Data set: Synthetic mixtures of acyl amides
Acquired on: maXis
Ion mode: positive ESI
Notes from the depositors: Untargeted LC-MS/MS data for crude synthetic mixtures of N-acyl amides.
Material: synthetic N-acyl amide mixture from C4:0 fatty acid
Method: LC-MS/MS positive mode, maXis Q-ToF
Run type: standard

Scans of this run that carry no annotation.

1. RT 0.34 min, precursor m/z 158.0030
| m/z | rel. int. |
|---|---|
| 106.9913 | 100 |
| 116.9768 | 97 |
| 78.9972 | 61 |
| 88.9822 | 44 |
| 97.0082 | 33 |
| 125.0028 | 32 |
| 100.9973 | 6 |
| 120.9506 | 5 |

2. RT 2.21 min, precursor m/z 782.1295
| m/z | rel. int. |
|---|---|
| 144.0804 | 100 |
| 622.0292 | 14 |
| 161.1080 | 13 |
| 145.0842 | 12 |
| 623.0355 | 3 |
| 162.1077 | 2 |
| 143.0682 | 2 |

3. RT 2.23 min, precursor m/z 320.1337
| m/z | rel. int. |
|---|---|
| 144.0801 | 100 |
| 145.0833 | 14 |
| 204.0853 | 13 |
| 250.0925 | 10 |
| 154.0486 | 6 |
| 84.9611 | 4 |

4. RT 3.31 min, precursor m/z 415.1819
| m/z | rel. int. |
|---|---|
| 230.0761 | 100 |
| 395.1750 | 14 |
| 231.0811 | 12 |
| 231.1494 | 6 |
| 186.1129 | 4 |
| 245.1562 | 3 |
| 351.1849 | 3 |
| 140.1048 | 2 |
| 214.1199 | 2 |
| 144.0819 | 2 |
| 202.1185 | 2 |
| 307.1923 | 2 |
| 215.0860 | 1 |

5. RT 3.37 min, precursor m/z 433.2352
| m/z | rel. int. |
|---|---|
| 172.0977 | 100 |
| 126.0924 | 17 |
| 173.1006 | 13 |
| 96.0819 | 3 |

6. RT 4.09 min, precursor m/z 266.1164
| m/z | rel. int. |
|---|---|
| 178.0333 | 100 |
| 165.0238 | 31 |
| 179.0333 | 14 |
| 195.0600 | 14 |
| 144.0794 | 8 |
| 166.0265 | 7 |
| 147.0124 | 6 |
| 180.0241 | 5 |
| 99.0446 | 5 |
| 227.0607 | 4 |

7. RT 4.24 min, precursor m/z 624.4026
| m/z | rel. int. |
|---|---|
| 622.0294 | 100 |
| 323.1951 | 26 |
| 540.0062 | 11 |
| 324.1976 | 4 |
| 477.9904 | 4 |
| 558.0129 | 3 |
| 393.9701 | 3 |
| 455.9849 | 3 |
| 475.9912 | 3 |
| 413.9843 | 2 |
| 541.0074 | 2 |
| 331.9530 | 1 |
| 415.9746 | 1 |
| 289.9419 | 1 |

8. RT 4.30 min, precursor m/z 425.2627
| m/z | rel. int. |
|---|---|
| 224.1255 | 100 |
| 120.0809 | 28 |
| 104.0528 | 11 |
| 225.1292 | 9 |
| 256.1030 | 7 |
| 399.2426 | 5 |
| 226.1062 | 5 |
| 262.1266 | 5 |
| 217.1119 | 4 |
| 214.1221 | 4 |
| 331.1784 | 4 |

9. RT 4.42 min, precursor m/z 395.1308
| m/z | rel. int. |
|---|---|
| 120.0808 | 100 |
| 204.0692 | 33 |
| 166.0856 | 30 |
| 190.0542 | 23 |
| 121.0848 | 15 |
| 190.1232 | 14 |
| 135.0108 | 13 |
| 220.1337 | 8 |
| 218.1148 | 7 |
| 255.0488 | 6 |
| 393.2408 | 5 |
| 167.0890 | 5 |
| 206.0683 | 5 |
| 86.0603 | 4 |
| 131.0477 | 4 |
| 88.0426 | 3 |
| 120.9962 | 3 |
| 122.0286 | 3 |
| 134.0288 | 3 |
| 191.1254 | 3 |
| 87.0452 | 2 |
| 176.1311 | 2 |

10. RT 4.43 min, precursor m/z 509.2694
| m/z | rel. int. |
|---|---|
| 172.0979 | 100 |
| 126.0904 | 18 |
| 188.0684 | 16 |
| 173.1015 | 8 |
| 281.1366 | 7 |
| 237.1157 | 7 |
| 218.0237 | 6 |
| 236.0356 | 6 |
| 159.0906 | 6 |
| 220.0188 | 6 |
| 376.1096 | 5 |
| 323.1458 | 4 |

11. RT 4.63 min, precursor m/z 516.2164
| m/z | rel. int. |
|---|---|
| 446.1745 | 100 |
| 359.1069 | 95 |
| 342.0795 | 74 |
| 208.0427 | 48 |
| 429.1489 | 46 |
| 225.0694 | 32 |
| 516.2155 | 31 |
| 295.1104 | 23 |
| 447.1819 | 22 |
| 360.1100 | 22 |
| 206.0274 | 18 |
| 222.1111 | 18 |
| 343.0830 | 17 |
| 207.0351 | 16 |
| 123.0433 | 16 |
| 430.1508 | 15 |
| 223.0535 | 14 |
| 152.0695 | 13 |
| 222.0220 | 10 |
| 136.0505 | 9 |
| 210.0222 | 8 |
| 448.1797 | 8 |

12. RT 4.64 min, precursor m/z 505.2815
| m/z | rel. int. |
|---|---|
| 144.0807 | 100 |
| 231.1495 | 88 |
| 188.0710 | 66 |
| 214.1234 | 48 |
| 258.1147 | 29 |
| 161.1080 | 21 |
| 205.0980 | 20 |
| 189.0744 | 16 |
| 145.0839 | 16 |
| 275.1394 | 15 |
| 232.1519 | 13 |
| 240.1052 | 12 |
| 202.1230 | 11 |
| 146.0606 | 11 |
| 215.1253 | 10 |
| 196.1144 | 9 |
| 301.1925 | 8 |
| 212.1075 | 8 |
| 170.0975 | 7 |
| 203.1268 | 6 |
| 194.0952 | 6 |
| 188.1085 | 6 |

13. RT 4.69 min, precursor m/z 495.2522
| m/z | rel. int. |
|---|---|
| 232.0889 | 100 |
| 220.0889 | 48 |
| 234.0880 | 33 |
| 233.0922 | 20 |
| 221.0946 | 14 |
| 249.1160 | 14 |
| 222.0874 | 11 |
| 144.0806 | 7 |
| 235.0903 | 7 |
| 169.0891 | 4 |
| 156.0798 | 4 |
| 251.1107 | 3 |
| 245.1244 | 3 |
| 478.2309 | 2 |
| 170.0950 | 2 |
| 223.0903 | 2 |
| 196.1151 | 2 |
| 168.0807 | 2 |
| 146.0600 | 2 |
| 495.2581 | 2 |
| 265.1071 | 2 |
| 218.0732 | 2 |

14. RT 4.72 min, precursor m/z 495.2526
| m/z | rel. int. |
|---|---|
| 232.0891 | 100 |
| 220.0885 | 48 |
| 234.0863 | 31 |
| 233.0929 | 21 |
| 222.0854 | 16 |
| 221.0940 | 14 |
| 258.0859 | 12 |
| 249.1161 | 8 |
| 156.0805 | 7 |
| 144.0799 | 7 |
| 260.0838 | 6 |
| 169.0884 | 5 |
| 251.1138 | 4 |
| 235.0899 | 4 |
| 158.0597 | 3 |
| 157.0868 | 3 |
| 223.0931 | 2 |
| 184.1124 | 2 |
| 259.0892 | 2 |
| 245.1293 | 2 |
| 168.0794 | 1 |
| 478.2246 | 1 |

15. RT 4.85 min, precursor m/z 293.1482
| m/z | rel. int. |
|---|---|
| 146.0601 | 100 |
| 102.0553 | 34 |
| 174.0540 | 31 |
| 136.0747 | 23 |
| 113.0250 | 19 |
| 118.0660 | 14 |
| 120.0435 | 11 |
| 147.0610 | 10 |
| 206.0838 | 5 |
| 175.0570 | 4 |
| 291.1529 | 4 |
| 164.0710 | 4 |
| 237.1121 | 4 |
| 233.1127 | 3 |

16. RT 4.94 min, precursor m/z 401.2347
| m/z | rel. int. |
|---|---|
| 285.1391 | 100 |
| 171.0941 | 40 |
| 286.1392 | 28 |
| 154.0652 | 19 |
| 144.0808 | 18 |
| 130.0616 | 16 |
| 372.2057 | 13 |
| 241.1396 | 10 |
| 118.0639 | 9 |
| 123.0788 | 8 |
| 270.1123 | 8 |
| 269.1130 | 7 |
| 297.1405 | 7 |
| 283.1266 | 6 |
| 233.1269 | 5 |
| 257.1098 | 5 |
| 271.1210 | 5 |

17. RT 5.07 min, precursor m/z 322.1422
| m/z | rel. int. |
|---|---|
| 144.0660 | 100 |
| 98.0593 | 52 |
| 206.0938 | 50 |
| 208.0898 | 15 |
| 252.1004 | 11 |
| 91.0321 | 7 |
| 254.0970 | 6 |
| 99.0641 | 5 |
| 207.1011 | 5 |
| 219.0937 | 4 |
| 151.0722 | 4 |
| 263.1271 | 3 |
| 146.0732 | 3 |

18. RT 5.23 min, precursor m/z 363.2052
| m/z | rel. int. |
|---|---|
| 140.1076 | 100 |
| 115.0859 | 92 |
| 206.0944 | 65 |
| 293.1635 | 59 |
| 276.1359 | 29 |
| 295.1628 | 22 |
| 185.1274 | 22 |
| 91.0318 | 18 |
| 208.0906 | 12 |
| 157.1330 | 12 |
| 294.1647 | 11 |
| 116.0703 | 11 |
| 167.1149 | 11 |
| 186.1135 | 11 |
| 141.1089 | 10 |
| 223.1185 | 8 |
| 139.1239 | 8 |
| 98.0640 | 8 |
| 278.1320 | 7 |
| 93.0292 | 6 |
| 207.0987 | 4 |
| 123.0420 | 4 |

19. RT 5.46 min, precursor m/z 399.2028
| m/z | rel. int. |
|---|---|
| 399.2023 | 100 |
| 309.1779 | 21 |
| 194.1147 | 13 |
| 363.2264 | 9 |
| 144.0817 | 8 |
| 267.1208 | 5 |
| 193.1323 | 5 |
| 239.1378 | 4 |
| 163.1109 | 4 |

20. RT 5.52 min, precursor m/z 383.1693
| m/z | rel. int. |
|---|---|
| 175.0864 | 100 |
| 157.0760 | 95 |
| 158.0595 | 52 |
| 130.0661 | 31 |
| 293.1064 | 23 |
| 132.0446 | 14 |
| 313.1109 | 12 |
| 203.0810 | 11 |
| 131.0672 | 11 |
| 176.0891 | 9 |
| 294.1097 | 7 |
| 311.1174 | 7 |
| 227.1176 | 6 |
| 295.1028 | 5 |
| 209.0779 | 5 |
| 159.0616 | 4 |
| 296.1062 | 4 |
| 221.0924 | 4 |
| 197.0805 | 4 |
| 177.0965 | 3 |
| 185.0728 | 3 |

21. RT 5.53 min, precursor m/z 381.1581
| m/z | rel. int. |
|---|---|
| 157.0761 | 100 |
| 175.0868 | 80 |
| 158.0597 | 39 |
| 130.0642 | 33 |
| 293.1068 | 22 |
| 132.0446 | 15 |
| 311.1146 | 12 |
| 203.0814 | 10 |
| 295.1033 | 9 |
| 294.1067 | 7 |
| 176.0913 | 6 |
| 131.0680 | 3 |
| 159.0602 | 3 |
| 121.0588 | 3 |
| 93.0293 | 3 |
| 227.1170 | 3 |
| 94.0660 | 2 |
| 133.1032 | 2 |
| 123.0424 | 2 |
| 313.1204 | 2 |
| 91.0318 | 2 |
| 177.0907 | 2 |

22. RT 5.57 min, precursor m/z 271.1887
| m/z | rel. int. |
|---|---|
| 271.1883 | 100 |
| 256.2638 | 43 |
| 88.0748 | 22 |
| 106.0861 | 14 |
| 230.2459 | 7 |
| 219.0994 | 5 |
| 111.0448 | 5 |

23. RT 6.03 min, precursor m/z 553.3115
| m/z | rel. int. |
|---|---|
| 553.3138 | 100 |
| 323.1712 | 30 |
| 253.1325 | 23 |
| 279.1454 | 14 |
| 123.0415 | 10 |
| 254.1312 | 4 |
| 123.0801 | 4 |
| 325.1842 | 4 |
| 307.1515 | 4 |
| 137.0571 | 3 |
| 177.0840 | 3 |
| 195.0988 | 3 |

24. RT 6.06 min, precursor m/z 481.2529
| m/z | rel. int. |
|---|---|
| 481.2571 | 100 |
| 381.1773 | 10 |
| 181.0846 | 5 |
| 209.0825 | 5 |
| 179.1016 | 5 |
| 253.1347 | 4 |
| 123.0778 | 4 |
| 323.1448 | 4 |
| 139.0354 | 4 |

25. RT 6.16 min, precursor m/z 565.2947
| m/z | rel. int. |
|---|---|
| 232.0889 | 100 |
| 249.1154 | 43 |
| 206.0730 | 42 |
| 319.1576 | 40 |
| 234.0864 | 29 |
| 233.0931 | 15 |
| 321.1547 | 14 |
| 208.0701 | 13 |
| 251.1133 | 12 |
| 320.1598 | 8 |
| 250.1177 | 6 |
| 207.0769 | 4 |
| 235.0906 | 4 |
| 196.1118 | 3 |
| 169.0881 | 3 |
| 248.1070 | 2 |
| 283.1805 | 2 |
| 302.1324 | 2 |
| 220.0892 | 2 |
| 209.0767 | 1 |
| 252.1143 | 1 |
| 322.1559 | 1 |

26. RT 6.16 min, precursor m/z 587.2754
| m/z | rel. int. |
|---|---|
| 268.1185 | 100 |
| 269.1245 | 30 |
| 168.0417 | 21 |
| 123.0655 | 20 |
| 587.2772 | 15 |
| 270.1292 | 5 |
| 279.1469 | 5 |
| 267.1103 | 4 |
| 169.0456 | 3 |
| 231.1478 | 2 |
| 341.1389 | 2 |
| 342.1466 | 2 |
| 289.1512 | 2 |
| 108.0428 | 1 |
| 343.1483 | 1 |
| 202.0869 | 1 |
| 155.0572 | 1 |
| 161.1063 | 1 |
| 234.0838 | 1 |
| 344.1443 | 1 |
| 95.0336 | 1 |
| 299.1314 | 1 |

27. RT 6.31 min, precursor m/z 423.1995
| m/z | rel. int. |
|---|---|
| 423.2004 | 100 |
| 181.0833 | 5 |
| 195.1042 | 5 |

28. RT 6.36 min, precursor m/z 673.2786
| m/z | rel. int. |
|---|---|
| 348.1351 | 100 |
| 350.1313 | 27 |
| 349.1382 | 21 |
| 437.1924 | 3 |
| 348.0855 | 2 |
| 351.1321 | 2 |
| 312.1530 | 2 |
| 237.1110 | 2 |
| 258.1101 | 2 |
| 438.2034 | 2 |
| 349.2455 | 2 |
| 137.0547 | 2 |
| 345.1457 | 2 |

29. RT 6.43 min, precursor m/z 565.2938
| m/z | rel. int. |
|---|---|
| 232.0890 | 100 |
| 206.0730 | 46 |
| 319.1580 | 40 |
| 249.1154 | 40 |
| 234.0858 | 29 |
| 233.0933 | 15 |
| 251.1124 | 14 |
| 321.1551 | 13 |
| 208.0711 | 10 |
| 320.1588 | 8 |
| 250.1191 | 7 |
| 207.0756 | 5 |
| 196.1110 | 4 |
| 235.0905 | 3 |
| 170.0940 | 3 |
| 248.1102 | 3 |
| 169.0899 | 3 |
| 220.0897 | 2 |
| 130.0657 | 2 |
| 283.1770 | 2 |
| 252.1157 | 1 |
| 302.1324 | 1 |

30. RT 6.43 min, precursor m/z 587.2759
| m/z | rel. int. |
|---|---|
| 268.1192 | 100 |
| 269.1247 | 39 |
| 587.2745 | 21 |
| 168.0419 | 19 |
| 123.0646 | 16 |
| 270.1289 | 6 |
| 267.1126 | 5 |
| 269.1620 | 5 |
| 279.1521 | 4 |
| 341.1454 | 4 |
| 155.0537 | 3 |
| 342.1497 | 3 |
| 182.0932 | 2 |
| 169.0476 | 2 |
| 124.0679 | 2 |
| 343.1421 | 2 |
| 280.1478 | 2 |
| 237.1083 | 2 |
| 173.0711 | 2 |

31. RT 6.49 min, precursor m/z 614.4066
| m/z | rel. int. |
|---|---|
| 297.1963 | 100 |
| 384.2630 | 62 |
| 298.1959 | 31 |
| 280.1685 | 23 |
| 262.1562 | 15 |
| 314.2228 | 13 |
| 367.2377 | 13 |
| 385.2655 | 12 |
| 144.0802 | 10 |
| 195.1015 | 10 |
| 241.1354 | 9 |
| 382.2483 | 9 |
| 295.1837 | 9 |
| 271.1799 | 8 |
| 281.1676 | 7 |
| 457.2130 | 7 |
| 325.1461 | 7 |
| 349.2277 | 7 |
| 456.2080 | 6 |
| 156.0787 | 6 |
| 283.1224 | 6 |
| 171.0963 | 6 |

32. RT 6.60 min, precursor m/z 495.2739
| m/z | rel. int. |
|---|---|
| 495.2711 | 100 |
| 237.1059 | 12 |
| 179.1086 | 7 |
| 309.1319 | 6 |
| 279.1186 | 6 |
| 161.1007 | 5 |

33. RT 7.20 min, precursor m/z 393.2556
| m/z | rel. int. |
|---|---|
| 250.1234 | 100 |
| 306.1871 | 59 |
| 251.1279 | 18 |
| 235.0994 | 15 |
| 307.1866 | 12 |
| 337.1886 | 9 |
| 249.1169 | 7 |
| 252.1313 | 7 |
| 221.0818 | 6 |
| 335.1854 | 6 |
| 193.0849 | 6 |
| 277.1460 | 5 |

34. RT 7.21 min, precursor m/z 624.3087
| m/z | rel. int. |
|---|---|
| 622.0295 | 100 |
| 540.0039 | 11 |
| 624.3071 | 6 |
| 477.9886 | 5 |
| 558.0174 | 3 |
| 455.9876 | 2 |
| 541.0061 | 2 |
| 393.9715 | 2 |
| 289.9453 | 2 |
| 331.9563 | 1 |
| 475.9972 | 1 |
| 415.9710 | 1 |
| 413.9799 | 1 |
| 290.9276 | 1 |

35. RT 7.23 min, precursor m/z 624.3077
| m/z | rel. int. |
|---|---|
| 622.0288 | 100 |
| 540.0051 | 10 |
| 477.9909 | 6 |
| 621.3409 | 5 |
| 558.0139 | 4 |
| 455.9868 | 3 |
| 475.9936 | 2 |
| 622.3431 | 2 |
| 393.9741 | 2 |
| 541.0117 | 2 |
| 331.9543 | 1 |
| 413.9753 | 1 |
| 353.9511 | 1 |
| 415.9713 | 1 |

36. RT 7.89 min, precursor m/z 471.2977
| m/z | rel. int. |
|---|---|
| 471.3002 | 100 |
| 456.2721 | 15 |
| 414.2288 | 15 |
| 415.2366 | 12 |
| 372.1830 | 8 |
| 457.2875 | 7 |
| 123.0454 | 6 |
| 237.1162 | 4 |

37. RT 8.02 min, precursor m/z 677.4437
| m/z | rel. int. |
|---|---|
| 447.3011 | 100 |
| 219.1738 | 94 |
| 360.2312 | 76 |
| 229.1340 | 62 |
| 448.3051 | 34 |
| 361.2395 | 26 |
| 159.0927 | 17 |
| 220.1797 | 17 |
| 230.1352 | 16 |
| 193.0825 | 10 |
| 171.0922 | 8 |
| 449.3085 | 8 |
| 137.0593 | 7 |
| 165.0910 | 6 |
| 181.0810 | 6 |
| 447.2292 | 6 |
| 236.1060 | 5 |
| 97.0636 | 5 |

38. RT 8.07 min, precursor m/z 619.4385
| m/z | rel. int. |
|---|---|
| 619.4386 | 100 |
| 540.0043 | 10 |
| 477.9917 | 3 |
| 558.0176 | 3 |
| 455.9886 | 2 |
| 475.9929 | 2 |
| 413.9778 | 2 |
| 415.9716 | 2 |
| 393.9699 | 2 |
| 351.9570 | 1 |
| 541.0154 | 1 |
| 395.9688 | 1 |
| 352.9430 | 1 |
| 245.9422 | 1 |
| 353.9581 | 1 |
| 289.9443 | 1 |
| 290.9240 | 1 |
| 343.2257 | 1 |
| 478.9836 | 1 |
| 209.0762 | 1 |
| 363.2269 | 1 |
| 80.9483 | 1 |

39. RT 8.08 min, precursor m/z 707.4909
| m/z | rel. int. |
|---|---|
| 707.4908 | 100 |
| 181.0813 | 4 |
| 267.1162 | 3 |
| 626.2848 | 3 |
| 137.0575 | 3 |
| 197.0773 | 2 |
| 353.1898 | 2 |
| 193.0828 | 2 |
| 393.2278 | 2 |

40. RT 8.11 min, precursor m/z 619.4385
| m/z | rel. int. |
|---|---|
| 619.4387 | 100 |
| 540.0070 | 11 |
| 558.0192 | 4 |
| 477.9904 | 4 |
| 393.9702 | 4 |
| 455.9879 | 2 |
| 476.0010 | 2 |
| 413.9791 | 2 |
| 291.9384 | 2 |
| 541.0042 | 1 |
| 289.9405 | 1 |
| 331.9560 | 1 |
| 435.9812 | 1 |
| 415.9684 | 1 |
| 125.9925 | 1 |
| 304.9861 | 1 |
| 349.9632 | 1 |
| 351.9609 | 1 |
| 321.1639 | 1 |
| 559.0289 | 1 |
| 279.1508 | 1 |
| 437.2348 | 1 |

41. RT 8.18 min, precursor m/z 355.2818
| m/z | rel. int. |
|---|---|
| 355.2827 | 100 |
| 268.2078 | 12 |
| 163.1126 | 4 |
| 147.0813 | 3 |
| 169.0891 | 3 |
| 101.0430 | 3 |
| 269.2155 | 3 |

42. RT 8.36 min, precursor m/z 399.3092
| m/z | rel. int. |
|---|---|
| 399.3095 | 100 |
| 123.0416 | 11 |
| 123.0798 | 6 |
| 95.0865 | 5 |
| 179.0670 | 4 |

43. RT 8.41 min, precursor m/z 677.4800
| m/z | rel. int. |
|---|---|
| 677.4804 | 100 |
| 123.0412 | 2 |
| 211.0917 | 2 |
| 271.1186 | 2 |
| 251.1231 | 2 |
| 197.0793 | 2 |
| 137.0605 | 2 |
| 249.1443 | 1 |
| 181.0848 | 1 |

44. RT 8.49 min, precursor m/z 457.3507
| m/z | rel. int. |
|---|---|
| 457.3509 | 100 |
| 91.0537 | 20 |
| 111.1177 | 7 |
| 92.0579 | 2 |
| 149.0206 | 2 |
| 123.0433 | 1 |
| 261.1310 | 1 |
| 149.1349 | 1 |
| 145.1010 | 1 |
| 112.1182 | 1 |
| 179.1053 | 1 |
| 255.1251 | 1 |
| 237.1095 | 1 |

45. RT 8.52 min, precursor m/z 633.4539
| m/z | rel. int. |
|---|---|
| 633.4540 | 100 |
| 123.0399 | 6 |
| 631.4059 | 4 |
| 197.0809 | 3 |
| 325.1593 | 3 |
| 573.3828 | 3 |
| 323.1383 | 3 |

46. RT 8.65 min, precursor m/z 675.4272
| m/z | rel. int. |
|---|---|
| 241.1342 | 100 |
| 445.2811 | 66 |
| 588.3627 | 64 |
| 675.4314 | 60 |
| 229.1344 | 58 |
| 358.2169 | 54 |
| 447.3011 | 39 |
| 171.0929 | 38 |
| 219.1749 | 35 |
| 501.2884 | 31 |
| 589.3635 | 30 |
| 382.1955 | 29 |
| 360.2311 | 24 |
| 446.2846 | 17 |
| 375.2480 | 17 |
| 361.2329 | 16 |
| 502.2897 | 14 |
| 195.0995 | 13 |
| 242.1373 | 13 |
| 359.2224 | 13 |
| 328.2016 | 12 |
| 475.2697 | 11 |

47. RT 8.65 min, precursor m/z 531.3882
| m/z | rel. int. |
|---|---|
| 531.3871 | 100 |
| 123.0428 | 5 |
| 529.3340 | 5 |
| 209.0796 | 5 |
| 181.0819 | 4 |
| 293.1321 | 3 |
| 123.0802 | 3 |
| 295.1553 | 3 |

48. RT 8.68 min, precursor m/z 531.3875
| m/z | rel. int. |
|---|---|
| 531.3884 | 100 |
| 181.0834 | 7 |
| 529.3847 | 4 |
| 209.0799 | 4 |
| 221.1129 | 3 |
| 165.0520 | 3 |
| 271.1144 | 3 |
| 291.1211 | 3 |
| 191.0681 | 3 |

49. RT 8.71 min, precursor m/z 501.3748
| m/z | rel. int. |
|---|---|
| 501.3763 | 100 |
| 255.1159 | 6 |
| 237.1122 | 4 |
| 295.1496 | 4 |
| 369.1898 | 3 |
| 155.0705 | 3 |
| 135.0818 | 3 |
| 237.1519 | 3 |

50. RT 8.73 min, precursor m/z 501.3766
| m/z | rel. int. |
|---|---|
| 501.3776 | 100 |
| 123.0390 | 6 |
| 237.1090 | 3 |
| 255.1172 | 3 |
| 295.1530 | 3 |
| 124.0491 | 3 |
| 179.1080 | 3 |
| 223.1278 | 3 |

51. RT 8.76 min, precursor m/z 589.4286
| m/z | rel. int. |
|---|---|
| 589.4269 | 100 |
| 209.0778 | 10 |
| 137.0971 | 6 |
| 587.4246 | 6 |
| 587.3477 | 6 |
| 235.1305 | 5 |
| 137.0567 | 5 |
| 255.1243 | 5 |
| 529.3877 | 5 |
| 211.0927 | 5 |
| 197.0776 | 4 |
| 251.1260 | 4 |
| 267.1212 | 4 |
| 181.0803 | 4 |

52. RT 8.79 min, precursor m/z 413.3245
| m/z | rel. int. |
|---|---|
| 413.3217 | 100 |
| 209.0785 | 13 |
| 123.0417 | 8 |
| 123.0810 | 6 |
| 181.0830 | 5 |
| 223.1000 | 4 |

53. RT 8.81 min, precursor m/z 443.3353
| m/z | rel. int. |
|---|---|
| 443.3355 | 100 |
| 123.0410 | 5 |
| 237.1125 | 5 |
| 181.0828 | 4 |
| 179.0665 | 4 |
| 251.1298 | 4 |
| 97.0639 | 4 |
| 221.1158 | 3 |
| 383.1763 | 3 |

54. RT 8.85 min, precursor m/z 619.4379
| m/z | rel. int. |
|---|---|
| 619.4398 | 100 |
| 540.0070 | 79 |
| 477.9894 | 31 |
| 558.0170 | 22 |
| 413.9759 | 19 |
| 455.9874 | 18 |
| 475.9935 | 17 |
| 617.4212 | 14 |
| 393.9715 | 13 |
| 415.9756 | 10 |
| 351.9608 | 8 |
| 559.0208 | 7 |
| 457.9751 | 6 |
| 541.0221 | 6 |
| 287.9468 | 5 |
| 269.9368 | 5 |
| 123.0425 | 5 |
| 305.1356 | 5 |
| 617.3714 | 5 |
| 352.9451 | 5 |
| 195.0634 | 5 |
| 347.2021 | 5 |

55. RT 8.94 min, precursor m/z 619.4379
| m/z | rel. int. |
|---|---|
| 619.4386 | 100 |
| 540.0063 | 61 |
| 617.4239 | 32 |
| 558.0154 | 25 |
| 477.9906 | 22 |
| 393.9677 | 20 |
| 475.9958 | 17 |
| 455.9893 | 16 |
| 331.9534 | 13 |
| 541.0067 | 10 |
| 413.9726 | 9 |
| 289.9430 | 9 |
| 415.9657 | 7 |
| 123.0398 | 7 |
| 279.1212 | 6 |
| 391.9691 | 5 |
| 237.1084 | 5 |
| 197.0783 | 5 |
| 245.9383 | 5 |
| 271.1086 | 5 |
| 478.9766 | 5 |
| 323.1478 | 4 |

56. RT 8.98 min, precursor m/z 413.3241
| m/z | rel. int. |
|---|---|
| 413.3243 | 100 |
| 209.0795 | 10 |
| 99.0799 | 7 |
| 181.0816 | 6 |
| 283.1266 | 6 |
| 97.0677 | 6 |
| 137.0978 | 5 |
| 109.0999 | 5 |
| 223.0878 | 5 |
| 121.0997 | 5 |
| 179.0683 | 5 |

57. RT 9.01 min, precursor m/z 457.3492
| m/z | rel. int. |
|---|---|
| 457.3489 | 100 |
| 455.2012 | 5 |
| 123.0423 | 5 |
| 137.0561 | 5 |
| 197.0801 | 5 |
| 267.1145 | 4 |
| 113.0635 | 3 |
| 193.0811 | 3 |

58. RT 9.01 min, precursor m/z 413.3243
| m/z | rel. int. |
|---|---|
| 413.3230 | 100 |
| 123.0414 | 15 |
| 209.0802 | 10 |
| 197.0786 | 8 |
| 221.1139 | 7 |
| 411.2023 | 6 |
| 135.0839 | 6 |
| 123.0809 | 5 |

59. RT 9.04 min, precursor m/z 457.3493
| m/z | rel. int. |
|---|---|
| 457.3489 | 100 |
| 123.0383 | 11 |
| 123.0803 | 6 |
| 165.0496 | 6 |
| 197.0801 | 6 |
| 209.0749 | 6 |
| 267.1225 | 6 |
| 195.0993 | 6 |
| 239.0933 | 5 |
| 137.0561 | 5 |
| 181.0791 | 5 |
| 253.1044 | 4 |

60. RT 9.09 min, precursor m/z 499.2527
| m/z | rel. int. |
|---|---|
| 123.0421 | 100 |
| 237.1085 | 91 |
| 209.0778 | 50 |
| 195.0998 | 50 |
| 235.1282 | 43 |
| 163.0735 | 39 |
| 137.0591 | 38 |
| 251.1234 | 38 |
| 499.2576 | 33 |
| 267.1219 | 32 |
| 311.1483 | 32 |
| 181.0835 | 29 |
| 179.1029 | 29 |
| 283.1146 | 26 |
| 223.0956 | 26 |
| 211.0986 | 26 |
| 239.1294 | 26 |

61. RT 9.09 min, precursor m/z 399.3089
| m/z | rel. int. |
|---|---|
| 399.3081 | 100 |
| 123.0425 | 12 |
| 109.0997 | 9 |
| 193.0815 | 9 |
| 209.0788 | 7 |
| 123.0816 | 5 |

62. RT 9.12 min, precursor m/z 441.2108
| m/z | rel. int. |
|---|---|
| 123.0412 | 100 |
| 255.1201 | 56 |
| 181.0838 | 50 |
| 137.0571 | 42 |
| 195.0979 | 36 |
| 125.0576 | 36 |
| 235.1302 | 32 |
| 237.1061 | 32 |
| 439.2325 | 32 |
| 179.0665 | 31 |
| 251.0919 | 31 |
| 83.0859 | 31 |
| 123.0823 | 31 |
| 224.0980 | 30 |
| 197.0809 | 29 |
| 207.0968 | 28 |
| 253.1086 | 28 |
| 183.0672 | 26 |
| 267.1203 | 24 |
| 109.1044 | 24 |
| 209.0748 | 24 |

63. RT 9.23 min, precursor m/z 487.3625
| m/z | rel. int. |
|---|---|
| 487.3620 | 100 |
| 123.0415 | 5 |
| 485.3836 | 4 |
| 485.3380 | 3 |
| 137.0534 | 3 |
| 431.3490 | 3 |
| 235.1252 | 2 |
| 347.1885 | 2 |
| 113.0599 | 2 |
| 273.1151 | 2 |
